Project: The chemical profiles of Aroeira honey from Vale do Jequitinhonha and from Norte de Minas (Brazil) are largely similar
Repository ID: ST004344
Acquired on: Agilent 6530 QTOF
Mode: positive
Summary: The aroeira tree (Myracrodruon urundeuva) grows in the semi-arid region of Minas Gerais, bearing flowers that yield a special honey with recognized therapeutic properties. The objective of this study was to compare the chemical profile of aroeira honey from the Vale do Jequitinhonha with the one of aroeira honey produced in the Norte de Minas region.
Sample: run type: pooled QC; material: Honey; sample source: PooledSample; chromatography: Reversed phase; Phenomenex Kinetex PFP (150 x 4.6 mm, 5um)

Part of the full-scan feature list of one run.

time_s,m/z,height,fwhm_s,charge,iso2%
297,280.119,2.6e3,22,-,-
297,128.952,2.2e3,58,-,-
297,161.064,1.8e3,11,-,-
297,109.030,1.3e3,6,-,-
297,283.134,1.1e3,5,-,-
297,142.949,1.2e3,6,-,-
299,366.116,4.1e3,21,1,-
299,220.030,1.2e3,4,-,-
299,361.112,1.1e3,9,-,-
299,300.145,3.3e3,20,-,-
299,309.120,1.9e3,20,-,-
299,347.093,1.2e3,10,-,-
300,138.082,1.1e3,8,-,-
300,311.115,1.5e3,7,-,-
300,318.004,1.5e3,8,-,-
300,132.004,1.1e3,15,-,-
300,108.081,1.1e3,11,-,-
301,107.050,3.4e3,9,-,-
301,118.065,2.7e3,6,-,-
301,137.060,3.5e3,9,-,-
301,365.106,3.1e3,11,-,-
301,103.055,2.4e3,6,-,-
301,220.027,1.6e3,5,-,-
301,100.931,1.5e3,5,-,-
301,233.137,1.4e3,14,-,-
301,105.045,1.3e3,6,-,-
302,109.065,3.1e3,9,-,-
302,226.045,1.2e3,4,-,-
303,122.023,1.6e3,6,-,-
303,273.095,4.0e3,11,-,-
303,122.097,2.7e3,5,-,-
303,109.945,1.8e3,6,-,-
303,119.085,1.4e3,6,-,-
303,309.123,1.3e3,4,-,-
303,107.071,1.3e3,4,-,-
303,122.026,1.2e3,8,-,-
303,106.973,1.1e3,13,-,-
305,234.908,1.2e3,16,-,-
305,316.137,2.2e3,22,-,-
305,137.964,1.5e3,8,-,-
305,104.011,1.4e3,5,-,-
305,133.066,1.1e3,3,-,-
307,278.150,1.9e3,4,-,-
307,198.931,1.2e3,20,-,-
307,174.125,1.1e3,4,-,-
308,193.930,1.6e3,59,-,-
308,207.034,1.1e3,6,-,-
309,300.144,2.4e3,17,-,-
309,309.122,1.7e3,23,-,-
309,488.177,1.2e3,14,-,-
309,301.091,1.1e3,6,-,-
309,298.127,1.1e3,4,-,-
310,234.149,2.5e3,58,-,-
310,298.130,1.1e3,5,-,-
310,170.996,1.3e3,22,-,-
311,143.034,2.4e3,16,-,-
311,248.150,2.8e3,24,-,-
311,278.152,1.5e3,4,-,-
311,141.959,1.1e3,7,-,-
312,104.958,1.1e3,4,-,-
312,180.978,1.1e3,8,-,-
312,166.957,1.4e3,7,-,-
312,353.305,1.3e3,11,-,-
312,441.802,1.2e3,38,-,-
312,280.116,1.1e3,3,-,-
313,125.928,1.3e3,3,-,-
313,121.029,2.8e3,9,-,-
313,109.944,1.8e3,4,-,-
313,124.039,1.3e3,5,-,-
313,311.139,1.2e3,25,-,-
313,124.965,1.1e3,18,-,-
314,295.160,2.5e3,24,-,-
314,161.063,2.4e3,20,-,-
314,104.009,1.3e3,16,-,-
314,924.016,1.1e3,5,-,-
314,297.240,2.5e3,6,-,-
314,276.193,2.0e3,5,-,-
314,189.066,1.4e3,7,-,-
314,303.150,1.2e3,9,-,-
315,236.150,1.1e3,17,-,-
315,125.024,1.4e3,11,-,-
315,278.149,1.3e3,9,-,-
315,111.045,1.1e3,12,-,-
316,229.155,4.5e3,61,-,-
316,506.187,4.0e3,13,-,-
316,154.975,1.2e3,14,-,-
316,140.958,2.2e3,9,-,-
316,327.129,1.3e3,8,-,-
316,113.060,1.1e3,5,-,-
317,287.111,3.4e3,9,1,-
317,296.115,1.4e3,6,-,-
317,122.968,1.9e3,18,-,-
317,116.932,1.3e3,13,-,-
318,150.092,1.9e3,10,-,-
318,133.928,1.6e3,8,-,-
318,316.135,1.6e3,6,-,-
318,207.032,1.1e3,16,-,-
319,203.080,1.5e3,6,-,-
319,218.932,1.1e3,22,-,-
319,241.155,3.4e3,24,-,-
319,445.796,2.2e3,124,-,-
320,194.117,1.4e3,14,-,-
320,180.976,1.2e3,8,-,-
320,132.045,1.1e3,6,-,-
320,311.074,1.1e3,7,-,-
320,175.087,1.7e3,7,-,-
320,158.060,1.4e3,9,-,-
321,130.066,1.4e3,10,-,-
322,152.981,1.6e3,23,-,-
322,106.948,1.1e3,3,-,-
323,353.301,1.5e3,8,-,-
323,181.097,1.9e3,9,-,-
323,329.170,1.1e3,3,-,-
324,110.070,1.7e3,34,-,-
324,135.043,1.1e3,5,-,-
324,233.157,2.3e3,2,-,-
324,265.023,1.6e3,11,-,-
324,127.072,1.1e3,41,-,-
325,330.156,1.1e3,4,-,-
325,126.969,1.3e3,7,-,-
326,287.110,2.2e3,9,-,-
326,166.959,1.7e3,49,-,-
326,441.296,1.1e3,9,-,-
326,259.072,1.1e3,6,-,-
326,121.029,2.6e3,7,-,-
326,178.097,1.7e3,7,-,-
326,329.173,1.2e3,11,-,-
326,251.170,1.1e3,4,-,-
327,144.102,1.4e3,13,-,-
327,329.085,1.3e3,8,-,-
327,237.088,3.9e3,5,-,-
328,128.050,1.8e3,7,-,-
328,148.040,1.2e3,5,-,-
328,118.066,1.1e3,9,-,-
328,182.997,1.8e3,5,-,-
328,219.076,1.3e3,8,-,-
329,138.092,1.2e3,6,-,-
329,129.053,1.1e3,7,-,-
329,419.317,1.1e3,4,-,-
329,438.194,1.3e3,13,-,-
330,339.128,3.2e3,6,-,-
330,340.135,1.3e3,7,-,-
330,136.075,1.1e3,7,-,-
330,338.344,1.1e3,8,-,-
331,312.144,2.7e3,6,-,-
331,140.956,2.1e3,50,-,-
331,331.100,1.7e3,7,-,-
331,161.060,1.5e3,4,-,-
332,456.208,3.4e3,16,-,-
332,141.002,2.9e3,27,-,-
332,167.034,1.4e3,14,-,-
332,194.083,1.3e3,5,-,-
332,234.148,1.9e3,4,-,-
333,234.908,1.4e3,19,-,-
333,100.933,1.7e3,8,-,-
333,263.103,1.6e3,8,-,-
333,159.027,1.4e3,5,-,-
333,279.156,1.2e3,3,-,-
334,306.134,3.5e3,6,-,-
334,114.066,2.1e3,4,-,-
334,405.126,1.5e3,7,-,-
334,309.125,1.2e3,9,-,-
334,221.093,1.9e3,4,-,-
334,306.082,1.3e3,6,-,-
334,106.972,1.2e3,4,-,-
335,102.128,2.3e3,58,-,-
335,291.073,1.6e3,6,-,-
335,161.062,1.6e3,15,-,-
335,203.082,1.5e3,7,-,-
335,178.088,1.3e3,2,-,-
335,144.103,1.1e3,5,-,-
335,129.102,1.1e3,15,-,-
336,320.125,1.5e3,5,-,-
336,102.944,1.2e3,29,-,-
336,134.942,1.1e3,9,-,-
337,126.969,1.3e3,5,-,-
338,162.103,4.4e3,5,-,-
338,170.082,1.5e3,5,-,-
338,152.108,1.1e3,5,-,-
338,103.055,2.4e3,4,-,-
338,206.093,1.2e3,6,-,-
339,234.150,1.6e3,8,-,-
339,144.100,1.1e3,3,-,-
339,144.066,1.5e3,9,-,-
339,279.160,1.1e3,8,-,-
339,276.147,1.1e3,4,-,-
340,128.951,2.1e3,44,-,-
340,118.065,2.1e3,4,-,-
340,339.156,1.7e3,6,-,-
340,193.928,1.1e3,5,-,-
340,441.297,1.1e3,10,-,-
340,142.948,1.2e3,43,-,-
341,309.122,1.2e3,16,-,-
341,106.972,1.4e3,4,-,-
341,180.104,1.1e3,8,-,-
342,217.106,1.1e3,10,-,-
342,147.063,1.1e3,7,-,-
342,229.058,3.1e3,5,-,-
342,320.113,2.6e3,6,-,-
342,137.964,1.2e3,19,-,-
342,252.126,1.2e3,3,-,-
342,315.106,1.1e3,5,-,-
343,100.957,1.6e3,65,-,-
343,222.114,1.1e3,3,-,-
343,231.078,2.9e3,7,-,-
343,229.155,2.2e3,12,-,-
344,231.076,2.6e3,6,-,-
344,130.065,2.1e3,7,-,-
344,441.805,1.3e3,6,-,-
344,144.103,1.2e3,7,-,-
345,241.156,1.8e3,12,-,-
345,430.157,1.2e3,5,-,-
345,110.071,1.2e3,5,-,-
346,124.039,1.5e3,14,-,-
346,338.121,1.3e3,4,-,-
346,244.942,2.4e3,148,-,-
346,218.935,1.3e3,8,-,-
347,478.391,2.5e3,6,1,-
347,270.134,1.8e3,5,-,-
347,124.963,1.1e3,21,-,-
348,366.266,1.3e3,6,-,-
348,216.123,1.1e3,17,-,-
348,365.134,1.2e3,3,-,-
349,176.092,1.5e3,30,-,-
349,207.032,1.3e3,24,-,-
349,234.154,2.7e3,13,-,-
350,252.123,1.4e3,10,-,-
350,338.126,1.3e3,10,-,-
350,162.133,1.2e3,6,-,-
351,299.114,1.4e3,3,-,-
351,100.933,1.7e3,12,-,-
351,329.172,1.3e3,11,-,-
351,241.106,1.1e3,5,-,-
352,251.169,3.8e3,27,1,-
352,110.070,2.0e3,11,-,-
352,290.112,1.8e3,5,-,-
352,279.158,1.2e3,20,-,-
352,312.234,1.2e3,10,-,-
353,297.241,1.6e3,8,-,-
354,109.944,1.2e3,14,-,-
354,141.960,1.3e3,13,-,-
354,250.884,1.1e3,10,-,-
355,322.129,3.5e3,5,1,-
355,543.183,1.9e3,5,1,-
355,121.029,1.9e3,12,-,-
355,223.063,1.1e3,14,-,-
356,339.157,2.5e3,6,1,-
356,110.009,2.3e3,13,-,-
356,144.102,1.4e3,7,-,-
356,393.298,1.3e3,13,-,-
356,193.929,1.7e3,5,-,-
356,122.056,1.2e3,12,-,-
357,160.075,4.3e3,4,1,-
357,309.122,1.9e3,6,-,-
357,124.959,1.2e3,4,-,-
357,123.046,1.1e3,6,-,-
358,383.147,2.9e3,6,-,-
358,224.129,3.9e3,4,-,-
358,130.065,1.5e3,6,-,-
358,165.057,1.3e3,4,-,-
358,126.968,1.2e3,14,-,-
358,393.296,1.1e3,4,-,-
358,353.171,1.1e3,7,-,-
359,188.881,1.1e3,12,-,-
360,393.298,1.5e3,23,-,-
360,441.802,1.3e3,31,-,-
360,311.140,1.3e3,9,-,-
361,116.931,1.3e3,40,-,-
362,265.024,1.4e3,7,-,-
362,443.802,1.1e3,7,-,-
362,170.994,1.4e3,5,-,-
362,142.949,1.1e3,6,-,-
363,166.961,1.3e3,5,-,-
363,322.129,1.4e3,5,-,-
364,266.101,2.1e3,6,-,-
365,234.152,2.4e3,28,-,-
366,511.194,2.7e3,4,-,-
366,493.183,1.1e3,3,-,-
366,512.190,1.1e3,4,-,-
367,243.941,1.1e3,46,-,-
367,149.062,1.3e3,6,-,-
367,153.139,1.2e3,8,-,-
367,297.238,1.2e3,11,-,-
368,313.086,1.4e3,4,-,-
368,214.144,1.4e3,6,-,-
368,216.121,1.2e3,11,-,-
368,308.114,1.7e3,5,-,-
369,180.103,1.8e3,6,-,-
369,315.158,1.3e3,39,-,-
369,154.973,1.3e3,10,-,-
369,111.044,1.1e3,12,-,-
370,316.995,1.4e3,22,-,-
370,170.997,1.3e3,19,-,-
370,136.064,1.9e3,8,-,-
370,282.121,1.7e3,5,-,-
371,311.074,4.1e3,5,-,-
371,313.089,3.2e3,5,1,-
371,194.118,3.1e3,32,-,-
371,354.153,1.1e3,4,-,-
371,490.192,3.9e3,7,1,-
371,121.029,2.1e3,16,-,-
371,140.958,1.8e3,11,-,-
371,162.130,1.5e3,9,-,-
371,347.126,1.1e3,4,-,-
372,365.134,2.5e3,3,-,-
373,135.044,1.8e3,25,-,-
373,437.161,1.6e3,4,-,-
373,365.106,1.3e3,3,-,-
373,124.962,1.1e3,12,-,-
373,318.154,1.1e3,6,-,-
373,412.218,3.1e3,7,-,-
374,173.070,2.4e3,5,-,-
374,107.050,1.2e3,8,-,-
375,414.269,1.6e3,29,-,-
375,150.112,1.6e3,29,-,-
375,110.957,1.1e3,12,-,-
375,261.126,1.1e3,8,-,-
375,351.122,2.8e3,7,-,-
375,265.128,1.4e3,8,-,-
375,316.997,1.2e3,2,-,-
376,246.112,3.7e3,5,-,-
376,274.109,2.2e3,4,-,-
376,220.098,2.2e3,5,-,-
376,244.098,2.1e3,4,-,-
376,166.087,1.8e3,5,-,-
376,174.092,1.6e3,5,-,-
376,232.097,1.6e3,12,-,-
376,265.023,1.5e3,19,-,-
376,309.126,1.1e3,9,-,-
376,136.075,2.0e3,6,-,-
376,128.951,2.0e3,32,-,-
376,320.114,1.1e3,5,-,-
377,315.158,1.3e3,6,-,-
377,324.143,1.5e3,5,-,-
377,131.071,1.4e3,3,-,-
377,208.097,1.1e3,8,-,-
377,115.055,1.1e3,5,-,-
378,132.081,4.3e3,5,-,-
378,131.930,3.8e3,122,-,-
378,166.959,1.9e3,5,-,-
378,330.145,1.4e3,7,-,-
378,153.041,1.4e3,4,-,-
378,105.070,1.1e3,6,-,-
378,316.994,1.2e3,8,-,-
379,323.123,1.9e3,4,-,-
379,143.070,1.4e3,6,-,-
379,501.161,1.4e3,6,-,-
379,320.115,1.3e3,4,-,-
379,117.059,1.1e3,6,-,-
379,158.060,1.1e3,11,-,-
379,323.126,1.4e3,6,-,-
380,178.123,1.2e3,10,-,-
380,102.945,1.1e3,23,-,-
381,339.155,1.1e3,7,-,-
381,140.956,1.5e3,18,-,-
381,243.939,1.1e3,3,-,-
382,137.963,1.5e3,4,-,-
383,175.919,1.8e3,26,-,-
383,196.131,1.6e3,5,-,-
383,109.028,1.4e3,4,-,-
383,152.981,1.3e3,16,-,-
383,207.033,1.1e3,27,-,-
384,121.031,1.9e3,6,-,-
386,194.120,1.5e3,6,-,-
386,223.064,1.1e3,6,-,-
387,501.159,1.3e3,5,-,-
387,279.157,1.3e3,4,-,-
387,114.127,1.1e3,4,-,-
387,138.966,1.3e3,5,-,-
388,122.968,2.3e3,6,-,-
388,114.066,1.2e3,8,-,-
388,303.145,1.1e3,3,-,-
388,412.218,1.3e3,12,-,-
389,119.049,1.1e3,5,-,-
389,365.106,2.1e3,7,-,-
389,146.061,1.4e3,9,-,-
389,414.273,1.3e3,5,-,-
389,233.137,1.3e3,10,-,-
389,136.076,1.2e3,7,-,-
390,445.796,1.9e3,8,-,-
390,132.103,1.2e3,8,-,-
391,192.101,1.1e3,6,-,-
391,150.091,1.7e3,13,-,-
391,228.101,1.4e3,9,-,-
392,652.243,2.6e3,8,1,-
392,402.063,2.2e3,7,1,47
392,220.097,1.6e3,10,-,-
392,310.073,1.3e3,4,-,-
392,333.108,1.3e3,5,-,-
392,162.090,4.0e3,5,-,-
392,473.127,3.0e3,5,1,-
392,331.148,1.7e3,12,-,-
392,174.090,1.4e3,4,-,-
392,250.109,1.4e3,7,-,-
392,388.077,1.3e3,8,-,-
393,313.137,4.8e3,15,-,-
393,190.086,1.9e3,8,-,-
393,351.187,1.4e3,4,-,-
393,145.050,1.3e3,12,-,-
393,202.086,1.6e3,11,-,-
